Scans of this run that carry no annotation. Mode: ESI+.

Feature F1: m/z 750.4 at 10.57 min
1) [96.7,8]
2) [156.5,8]
3) [226.9,16]
4) [263.1,8]
5) [352.8,8]
6) [365.8,8]
7) [494.6,9]
8) [513.8,8]
9) [709.2,8]
10) [709.4,100]
11) [710.4,43]
12) [711.4,35]
13) [712.4,16]
14) [746.8,10]
15) [747.8,9]
16) [748.6,11]
17) [750.5,10]
18) [750.6,11]

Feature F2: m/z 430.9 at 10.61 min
1) [95.3,7]
2) [113.1,7]
3) [159.0,11]
4) [160.0,7]
5) [176.5,8]
6) [227.0,100]
7) [228.0,11]
8) [228.9,7]
9) [229.0,10]
10) [252.9,8]
11) [294.9,7]
12) [320.9,9]
13) [332.9,8]
14) [360.7,7]
15) [369.8,8]
16) [428.2,7]
17) [428.3,9]
18) [431.3,7]

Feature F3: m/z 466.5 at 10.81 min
1) [100.1,6]
2) [124.6,6]
3) [169.2,5]
4) [169.2,5]
5) [227.0,13]
6) [242.3,5]
7) [252.9,5]
8) [259.9,5]
9) [287.1,6]
10) [294.9,5]
11) [352.8,7]
12) [353.8,5]
13) [425.7,6]
14) [431.4,5]
15) [464.5,5]
16) [465.0,5]
17) [466.3,9]
18) [466.5,100]

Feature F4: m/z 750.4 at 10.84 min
1) [61.3,10]
2) [226.9,28]
3) [227.0,11]
4) [438.5,12]
5) [442.4,10]
6) [456.8,27]
7) [460.4,14]
8) [555.4,10]
9) [695.4,15]
10) [709.4,100]
11) [710.4,52]
12) [711.4,87]
13) [712.4,29]
14) [746.8,11]
15) [747.5,16]
16) [747.8,13]
17) [748.6,11]
18) [748.6,14]

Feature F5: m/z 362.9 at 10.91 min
1) [91.0,8]
2) [93.6,7]
3) [129.1,7]
4) [148.3,8]
5) [159.0,100]
6) [159.1,7]
7) [227.0,89]
8) [252.9,7]
9) [253.9,7]
10) [323.2,7]
11) [324.0,9]
12) [359.1,7]
13) [360.2,9]
14) [360.2,18]
15) [360.4,8]
16) [361.2,14]
17) [361.2,9]
18) [361.2,20]

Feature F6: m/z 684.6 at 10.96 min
1) [144.1,12]
2) [162.1,14]
3) [200.5,6]
4) [214.1,6]
5) [236.1,22]
6) [237.1,10]
7) [424.3,6]
8) [428.3,11]
9) [430.9,7]
10) [446.3,21]
11) [447.4,8]
12) [456.4,15]
13) [474.4,39]
14) [475.4,8]
15) [621.5,8]
16) [641.0,6]
17) [684.6,100]
18) [684.6,9]

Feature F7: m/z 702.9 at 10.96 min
1) [72.0,11]
2) [159.0,10]
3) [227.0,100]
4) [229.0,14]
5) [239.2,11]
6) [299.2,10]
7) [362.9,14]
8) [363.9,11]
9) [387.2,10]
10) [430.9,52]
11) [494.6,12]
12) [498.9,12]
13) [499.9,10]
14) [566.9,30]
15) [619.5,29]
16) [632.5,12]
17) [655.0,10]
18) [699.0,10]

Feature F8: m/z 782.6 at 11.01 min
1) [227.0,5]
2) [369.3,5]
3) [391.3,6]
4) [430.9,5]
5) [439.3,21]
6) [500.4,6]
7) [679.5,5]
8) [680.5,5]
9) [695.5,100]
10) [695.6,5]
11) [696.4,7]
12) [696.5,42]
13) [697.5,13]
14) [698.5,7]
15) [708.6,24]
16) [709.6,15]
17) [747.9,5]
18) [782.6,97]

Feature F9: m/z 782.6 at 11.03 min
1) [159.0,8]
2) [227.0,9]
3) [319.2,6]
4) [369.3,5]
5) [391.3,6]
6) [393.3,5]
7) [417.3,9]
8) [430.9,5]
9) [439.3,12]
10) [440.3,7]
11) [679.5,7]
12) [695.5,64]
13) [696.5,40]
14) [697.5,10]
15) [708.6,20]
16) [709.6,10]
17) [779.5,7]
18) [782.6,100]

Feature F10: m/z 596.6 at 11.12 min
1) [103.4,11]
2) [159.0,14]
3) [184.9,11]
4) [216.9,10]
5) [227.0,40]
6) [294.9,14]
7) [362.9,15]
8) [394.1,10]
9) [430.9,11]
10) [441.2,17]
11) [497.3,100]
12) [498.3,42]
13) [499.3,9]
14) [553.3,20]
15) [555.3,9]
16) [594.7,18]
17) [596.6,9]
18) [596.6,13]

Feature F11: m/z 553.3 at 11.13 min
1) [196.4,6]
2) [254.3,6]
3) [264.3,16]
4) [363.9,6]
5) [370.0,5]
6) [385.2,8]
7) [420.9,6]
8) [441.2,17]
9) [442.2,18]
10) [497.3,100]
11) [498.3,37]
12) [499.3,17]
13) [510.5,7]
14) [534.5,6]
15) [550.6,15]
16) [551.6,9]
17) [553.3,8]
18) [553.4,7]

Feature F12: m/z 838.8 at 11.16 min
1) [159.0,14]
2) [226.9,100]
3) [269.1,11]
4) [294.9,17]
5) [362.9,56]
6) [430.9,13]
7) [432.9,11]
8) [566.9,34]
9) [569.1,9]
10) [702.9,35]
11) [704.8,12]
12) [705.6,12]
13) [706.6,17]
14) [707.6,16]
15) [770.8,10]
16) [771.4,9]
17) [838.8,12]
18) [839.2,13]

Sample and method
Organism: Cyanobacteria
Mass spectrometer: maXis
Preparation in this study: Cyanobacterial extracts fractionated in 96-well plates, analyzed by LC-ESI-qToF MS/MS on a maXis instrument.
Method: LC-ESI-qToF MS/MS, maXis
Project: Cyanobacteria
Repository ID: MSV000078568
